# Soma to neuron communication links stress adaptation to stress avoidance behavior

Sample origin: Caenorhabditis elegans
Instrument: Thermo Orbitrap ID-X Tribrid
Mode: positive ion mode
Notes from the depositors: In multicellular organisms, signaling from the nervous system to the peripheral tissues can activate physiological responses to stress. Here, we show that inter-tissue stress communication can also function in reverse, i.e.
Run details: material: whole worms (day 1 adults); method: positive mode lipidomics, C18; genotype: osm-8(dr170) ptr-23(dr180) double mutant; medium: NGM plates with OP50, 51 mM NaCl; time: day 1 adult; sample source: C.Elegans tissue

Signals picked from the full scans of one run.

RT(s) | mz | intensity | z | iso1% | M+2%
1094 | 647.4229 | 7.3e5 | - | - | -
1094 | 448.2905 | 5.8e5 | 1 | 27 | -
1094 | 404.2643 | 5.6e5 | 1 | 24 | -
1094 | 388.2695 | 5.4e5 | 1 | 18 | -
1094 | 432.2956 | 5.2e5 | 1 | 25 | -
1094 | 462.3063 | 4.7e5 | 1 | 30 | -
1094 | 450.3063 | 4.5e5 | - | - | -
1094 | 390.2488 | 4.3e5 | - | - | -
1094 | 418.2800 | 3.9e5 | 1 | 41 | -
1094 | 506.3325 | 3.4e5 | - | - | -
1094 | 490.3376 | 3.4e5 | 1 | 29 | -
1094 | 376.2695 | 3.4e5 | - | - | -
1094 | 392.2645 | 3.4e5 | 1 | 22 | -
1094 | 374.2539 | 3.2e5 | - | - | -
1094 | 478.3011 | 2.9e5 | - | - | -
1094 | 504.3531 | 2.8e5 | - | - | -
1094 | 360.2382 | 2.7e5 | - | - | -
1094 | 640.6234 | 2.3e5 | - | - | -
1094 | 378.2487 | 2.2e5 | - | - | -
1094 | 492.3165 | 2.0e5 | - | - | -
1094 | 344.2432 | 2.0e5 | - | - | -
1094 | 416.2644 | 1.9e5 | - | - | -
1094 | 370.2590 | 1.8e5 | - | - | -
1094 | 520.3116 | 1.8e5 | - | - | -
1094 | 444.3319 | 1.8e5 | - | - | -
1094 | 466.2648 | 1.8e5 | - | - | -
1094 | 404.3007 | 1.7e5 | - | - | -
1094 | 356.2433 | 1.7e5 | - | - | -
1094 | 474.3062 | 1.7e5 | - | - | -
1094 | 564.3376 | 1.7e5 | - | - | -
1094 | 518.3324 | 1.7e5 | - | - | -
1094 | 458.3478 | 1.7e5 | - | - | -
1094 | 358.2589 | 1.7e5 | - | - | -
1096 | 714.6243 | 7.1e5 | 1 | 48 | -
1096 | 406.2799 | 3.9e5 | - | - | -
1096 | 434.2749 | 3.5e5 | - | - | -
1096 | 430.3162 | 2.9e5 | - | - | -
1096 | 390.2851 | 2.9e5 | - | - | -
1096 | 502.3375 | 2.6e5 | - | - | -
1096 | 386.2539 | 2.3e5 | - | - | -
1096 | 444.2956 | 2.2e5 | - | - | -
1096 | 372.2745 | 2.2e5 | - | - | -
1096 | 430.2800 | 2.1e5 | - | - | -
1096 | 422.2749 | 2.1e5 | - | - | -
1096 | 362.2539 | 2.1e5 | - | - | -
1096 | 488.3219 | 1.9e5 | - | - | -
1096 | 330.2276 | 1.9e5 | - | - | -
1096 | 482.2961 | 1.7e5 | - | - | -
1096 | 532.3480 | 1.7e5 | - | - | -
1096 | 490.3012 | 1.6e5 | - | - | -
1096 | 426.2699 | 1.6e5 | - | - | -
1096 | 721.5072 | 1.6e5 | - | - | -
1096 | 386.2902 | 1.5e5 | - | - | -
1097 | 753.7440 | 1.6e6 | 1 | 55 | -
1097 | 859.7258 | 1.4e6 | 1 | 49 | 19
1097 | 709.7182 | 1.3e6 | - | - | -
1097 | 604.6025 | 1.2e6 | 1 | 32 | -
1097 | 710.6769 | 8.6e5 | - | - | -
1097 | 655.6434 | 4.9e5 | - | - | -
1097 | 644.5951 | 4.3e5 | - | - | -
1097 | 723.7338 | 4.2e5 | - | - | -
1097 | 817.7157 | 4.2e5 | 1 | 54 | -
1097 | 380.2280 | 3.7e5 | - | - | -
1097 | 352.2331 | 3.3e5 | - | - | -
1097 | 464.2854 | 3.1e5 | - | - | -
1097 | 348.2381 | 2.7e5 | - | - | -
1097 | 446.2749 | 2.4e5 | - | - | -
1097 | 494.2961 | 1.9e5 | - | - | -
1097 | 450.2698 | 1.9e5 | - | - | -
1097 | 438.2698 | 1.8e5 | - | - | -
1097 | 448.2542 | 1.7e5 | - | - | -
1097 | 510.2911 | 1.6e5 | - | - | -
1099 | 742.6923 | 1.3e6 | 1 | 55 | -
1099 | 809.4838 | 8.9e5 | 1 | 54 | -
1099 | 783.7187 | 6.3e5 | 1 | 42 | -
1099 | 812.7704 | 6.0e5 | 1 | 68 | -
1099 | 732.6135 | 5.2e5 | 1 | 50 | -
1099 | 747.6475 | 5.1e5 | - | - | -
1099 | 760.6451 | 2.7e5 | - | - | -
1099 | 826.7857 | 2.4e5 | - | - | -
1099 | 466.3011 | 1.7e5 | - | - | -
1100 | 740.6763 | 8.0e5 | 1 | 49 | -
1100 | 768.7076 | 7.2e5 | 1 | 53 | -
1100 | 697.5977 | 3.2e5 | 1 | 46 | -
1100 | 742.6567 | 2.6e5 | 1 | 59 | -
1102 | 748.6454 | 1.3e6 | 1 | 46 | -
1102 | 706.6318 | 5.1e5 | - | - | -
1102 | 624.5927 | 3.8e5 | 1 | 43 | -
1102 | 761.6415 | 2.4e5 | - | - | -
1102 | 784.7021 | 1.6e5 | - | - | -
1104 | 829.7158 | 1.2e6 | 1 | 57 | 15
1104 | 864.6896 | 3.5e5 | 1 | 60 | -
1104 | 725.5691 | 2.9e5 | - | - | -
1104 | 920.7096 | 1.6e5 | 1 | 67 | -
1105 | 828.6489 | 2.1e5 | 1 | 52 | -
1107 | 874.7330 | 3.7e5 | - | - | -
1107 | 744.6136 | 2.9e5 | - | - | -
1108 | 710.6296 | 4.3e5 | 1 | 51 | -
1110 | 682.5980 | 1.0e6 | 1 | 46 | -
1110 | 567.5712 | 6.0e5 | - | - | -
